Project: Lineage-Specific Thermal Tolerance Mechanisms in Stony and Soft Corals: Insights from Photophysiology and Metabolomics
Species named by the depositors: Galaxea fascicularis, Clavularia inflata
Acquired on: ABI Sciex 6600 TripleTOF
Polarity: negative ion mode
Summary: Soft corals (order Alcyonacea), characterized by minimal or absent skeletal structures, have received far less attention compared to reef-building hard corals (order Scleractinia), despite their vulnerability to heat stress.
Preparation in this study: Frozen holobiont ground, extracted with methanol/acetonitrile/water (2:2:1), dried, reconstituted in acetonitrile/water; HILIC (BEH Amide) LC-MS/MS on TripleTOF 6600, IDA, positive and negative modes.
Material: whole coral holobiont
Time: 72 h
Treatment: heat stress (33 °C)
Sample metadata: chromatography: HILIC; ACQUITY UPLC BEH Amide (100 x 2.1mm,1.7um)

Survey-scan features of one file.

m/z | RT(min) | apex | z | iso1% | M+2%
85.004 | 0.09 | 7.6e7 | - | - | -
126.970 | 0.09 | 2.5e7 | - | - | -
93.009 | 0.13 | 1.3e7 | - | - | -
116.929 | 0.16 | 2.5e7 | - | - | -
93.009 | 0.20 | 1.2e7 | - | - | -
126.970 | 0.22 | 2.5e7 | - | - | -
85.004 | 0.23 | 8.1e7 | - | - | -
92.025 | 0.26 | 3.1e7 | - | - | -
93.009 | 0.26 | 1.3e7 | - | - | -
85.004 | 0.28 | 8.2e7 | - | - | -
116.929 | 0.30 | 2.8e7 | - | - | -
126.970 | 0.30 | 2.6e7 | - | - | -
413.893 | 0.33 | 1.7e8 | 2 | 25 | -
414.891 | 0.33 | 1.5e8 | 2 | 25 | -
412.894 | 0.33 | 1.2e8 | - | - | -
415.890 | 0.33 | 9.6e7 | 1 | 38 | 10
395.904 | 0.33 | 5.2e7 | 2 | 25 | -
394.906 | 0.33 | 4.0e7 | - | - | -
396.902 | 0.33 | 3.9e7 | 2 | 26 | -
411.896 | 0.33 | 3.9e7 | - | - | -
337.983 | 0.33 | 3.4e7 | 2 | 30 | -
413.396 | 0.33 | 2.8e7 | - | - | -
338.981 | 0.33 | 2.6e7 | 2 | 22 | -
416.391 | 0.33 | 2.2e7 | 1 | 40 | -
397.902 | 0.33 | 1.9e7 | - | - | -
336.985 | 0.33 | 1.6e7 | - | - | -
643.673 | 0.33 | 1.4e7 | 1 | 32 | -
349.905 | 0.33 | 1.4e7 | - | - | -
339.979 | 0.33 | 1.4e7 | - | - | -
748.835 | 0.33 | 1.3e7 | 1 | 28 | 108
393.908 | 0.33 | 1.2e7 | - | - | -
746.838 | 0.33 | 1.0e7 | - | - | -
282.070 | 0.34 | 1.6e8 | 2 | 27 | -
283.068 | 0.34 | 1.1e8 | 2 | 27 | -
641.675 | 0.34 | 2.7e7 | 2 | 40 | -
284.066 | 0.34 | 2.6e7 | 2 | 27 | -
720.585 | 0.34 | 2.5e7 | - | - | -
642.674 | 0.34 | 2.1e7 | 2 | 39 | -
719.586 | 0.34 | 2.1e7 | - | - | -
721.584 | 0.34 | 1.9e7 | 2 | 45 | -
640.677 | 0.34 | 1.9e7 | 2 | 41 | -
722.583 | 0.34 | 1.3e7 | 1 | 52 | -
718.587 | 0.34 | 1.2e7 | - | - | -
639.677 | 0.34 | 1.0e7 | 2 | 44 | -
485.190 | 0.34 | 1.0e7 | - | - | -
476.982 | 0.35 | 2.9e8 | 1 | 17 | 67
474.985 | 0.35 | 1.8e8 | 1 | 17 | -
510.943 | 0.35 | 1.0e8 | 1 | 18 | 84
480.975 | 0.35 | 6.7e7 | 1 | 18 | 20
508.946 | 0.35 | 5.2e7 | 1 | 21 | -
253.101 | 0.35 | 4.8e7 | 2 | 24 | -
247.101 | 0.35 | 4.6e7 | 2 | 27 | -
254.109 | 0.35 | 3.8e7 | 2 | 29 | -
514.937 | 0.35 | 3.5e7 | - | - | -
1000.389 | 0.35 | 1.2e7 | - | - | -
666.060 | 0.35 | 1.1e7 | 1 | 43 | -
516.933 | 0.35 | 9.9e6 | - | - | -
274.982 | 0.36 | 2.5e7 | 2 | 23 | -
273.984 | 0.36 | 2.0e7 | - | - | -
98.949 | 0.36 | 1.6e7 | - | - | -
235.072 | 0.36 | 1.5e7 | - | - | -
275.981 | 0.36 | 1.4e7 | - | - | -
505.171 | 0.36 | 1.0e7 | - | - | -
363.185 | 0.38 | 2.6e7 | 2 | 33 | -
471.016 | 0.38 | 9.9e6 | - | - | -
200.986 | 0.39 | 9.9e7 | 1 | 8 | -
85.004 | 0.39 | 7.7e7 | - | - | -
261.008 | 0.39 | 2.1e7 | - | - | -
93.009 | 0.39 | 1.1e7 | - | - | -
277.054 | 0.39 | 1.1e7 | - | - | -
493.336 | 0.40 | 2.3e8 | 1 | 31 | 4
293.179 | 0.40 | 1.1e8 | 1 | 16 | -
282.969 | 0.40 | 6.9e7 | 1 | 8 | 31
421.227 | 0.40 | 5.2e7 | 1 | 23 | -
374.904 | 0.40 | 4.9e7 | - | - | -
230.997 | 0.40 | 4.4e7 | - | - | -
293.170 | 0.40 | 2.2e7 | 2 | 34 | -
337.206 | 0.40 | 2.1e7 | - | - | -
325.129 | 0.40 | 1.9e7 | - | - | -
285.163 | 0.40 | 1.4e7 | - | - | -
307.065 | 0.40 | 1.0e7 | - | - | -
477.305 | 0.41 | 4.1e8 | 1 | 31 | -
292.171 | 0.41 | 3.2e8 | 2 | 33 | -
475.346 | 0.41 | 2.5e8 | 1 | 30 | -
265.148 | 0.41 | 1.7e8 | 1 | 13 | 4
491.320 | 0.41 | 1.2e8 | 1 | 31 | -
278.155 | 0.41 | 1.1e8 | - | - | -
465.305 | 0.41 | 1.0e8 | 1 | 30 | -
479.322 | 0.41 | 6.3e7 | 1 | 33 | -
309.174 | 0.41 | 4.3e7 | - | - | -
489.362 | 0.41 | 3.6e7 | 1 | 33 | -
575.436 | 0.41 | 2.2e7 | - | - | -
505.393 | 0.41 | 2.0e7 | - | - | -
291.164 | 0.41 | 2.0e7 | 2 | 21 | -
461.331 | 0.41 | 1.6e7 | 1 | 32 | -
264.140 | 0.41 | 1.6e7 | 2 | 34 | -
585.351 | 0.41 | 1.1e7 | - | - | -
489.305 | 0.41 | 1.1e7 | - | - | -
463.289 | 0.41 | 1.1e7 | - | - | -
505.300 | 0.41 | 1.0e7 | 1 | 29 | -
